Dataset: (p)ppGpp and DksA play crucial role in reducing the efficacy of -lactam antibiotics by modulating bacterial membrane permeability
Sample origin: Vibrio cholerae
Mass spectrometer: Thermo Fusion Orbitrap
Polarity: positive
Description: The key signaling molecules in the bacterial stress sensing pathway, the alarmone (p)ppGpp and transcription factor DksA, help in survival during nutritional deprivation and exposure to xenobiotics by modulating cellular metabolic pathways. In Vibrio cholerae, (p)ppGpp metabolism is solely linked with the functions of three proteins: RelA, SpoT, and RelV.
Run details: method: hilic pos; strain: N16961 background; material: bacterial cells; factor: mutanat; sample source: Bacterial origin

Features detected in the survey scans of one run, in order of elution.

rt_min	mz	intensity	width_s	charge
16.28	229.143	5.7e3	151	-
16.28	376.788	5.3e3	16	-
16.31	163.133	7.4e4	678	-
16.31	162.076	5.4e3	211	-
16.31	392.288	5.3e3	98	-
16.34	227.201	8.2e3	206	-
16.37	180.978	7.4e3	344	-
16.40	294.929	2.3e4	531	-
16.40	368.722	5.2e3	108	-
16.43	84.045	6.8e3	46	-
16.43	436.647	5.4e3	23	-
16.43	280.950	5.3e3	74	-
16.46	195.123	1.0e4	27	-
16.46	434.746	5.7e3	28	-
16.46	125.107	5.3e3	50	-
16.49	199.206	1.1e4	685	-
16.51	572.677	5.6e3	64	-
16.54	175.133	1.1e4	208	-
16.57	274.827	5.2e3	32	-
16.60	221.154	7.9e3	30	-
16.60	286.777	5.6e3	74	-
16.63	158.013	5.3e4	552	-
16.66	124.039	5.2e4	160	-
16.66	123.055	3.0e4	442	-
16.69	444.405	6.7e3	231	-
16.69	144.066	5.7e3	238	-
16.72	280.276	5.3e3	18	-
16.75	127.075	6.4e3	218	-
16.75	115.088	5.2e3	220	-
16.78	207.174	9.5e3	193	-
16.78	125.071	8.1e3	341	-
16.81	483.076	1.6e4	342	-
16.81	195.123	9.2e3	23	-
16.81	95.060	6.0e3	37	-
16.84	158.997	1.2e4	213	-
16.84	611.185	6.3e3	170	-
16.84	326.851	6.1e3	197	-
16.84	262.978	5.7e3	238	-
16.87	184.045	2.2e4	341	-
16.87	132.066	8.0e3	451	-
16.90	263.249	9.3e3	131	-
16.90	155.143	7.2e3	128	-
16.90	126.055	5.8e3	99	-
16.93	153.127	2.1e4	264	-
16.93	109.076	1.4e4	309	-
16.93	73.065	8.4e3	232	-
16.93	141.091	7.4e3	208	-
16.93	392.658	6.8e3	14	-
16.93	169.037	5.9e3	14	-
16.96	284.805	5.3e3	19	-
17.02	116.017	1.3e4	245	-
17.05	111.081	8.3e3	110	-
17.05	448.117	7.0e3	213	-
17.08	139.075	1.3e4	218	-
17.11	302.746	5.7e3	89	-
17.11	125.043	5.2e3	208	-
17.13	123.055	2.8e4	94	-
17.19	306.264	5.9e3	429	-
17.19	408.723	5.3e3	105	-
17.28	276.253	7.3e3	11	-
17.28	118.069	6.5e3	179	-
17.31	124.024	7.4e3	131	-
17.31	97.101	5.4e3	60	-
17.40	102.055	6.5e3	273	-
17.43	176.023	1.2e4	174	-
17.46	111.117	1.9e4	270	-
17.46	241.216	1.0e4	316	-
17.46	209.154	6.7e3	190	-
17.49	195.123	1.1e4	27	-
17.49	153.091	5.8e3	218	-
17.52	94.930	5.4e4	69	-
17.52	288.225	1.5e4	220	-
17.52	133.086	1.1e4	259	-
17.52	469.277	8.4e3	85	-
17.52	169.122	7.7e3	270	-
17.55	200.023	7.2e4	495	-
17.55	305.252	1.8e4	298	-
17.55	183.102	7.5e3	206	-
17.55	86.060	6.6e3	149	-
17.55	253.180	5.3e3	227	-
17.58	136.076	8.6e3	358	-
17.58	167.107	7.9e3	163	-
17.61	98.975	1.4e4	421	-
17.61	185.154	8.8e3	213	-
17.61	297.169	7.2e3	83	-
17.64	200.173	1.1e4	209	-
17.64	392.658	5.7e3	87	-
17.70	171.138	1.5e4	268	-
17.73	94.930	4.8e4	21	-
17.73	195.123	9.2e3	12	-
17.73	109.101	6.8e3	78	-
17.73	421.322	6.7e3	133	-
17.73	163.039	5.6e3	154	-
17.73	376.788	5.3e3	80	-
17.76	71.086	1.5e4	385	-
17.76	160.046	5.9e3	117	-
17.79	177.007	1.7e4	227	-
17.79	99.117	8.9e3	279	-
17.79	123.092	7.9e3	122	-
17.79	190.107	5.3e3	25	-
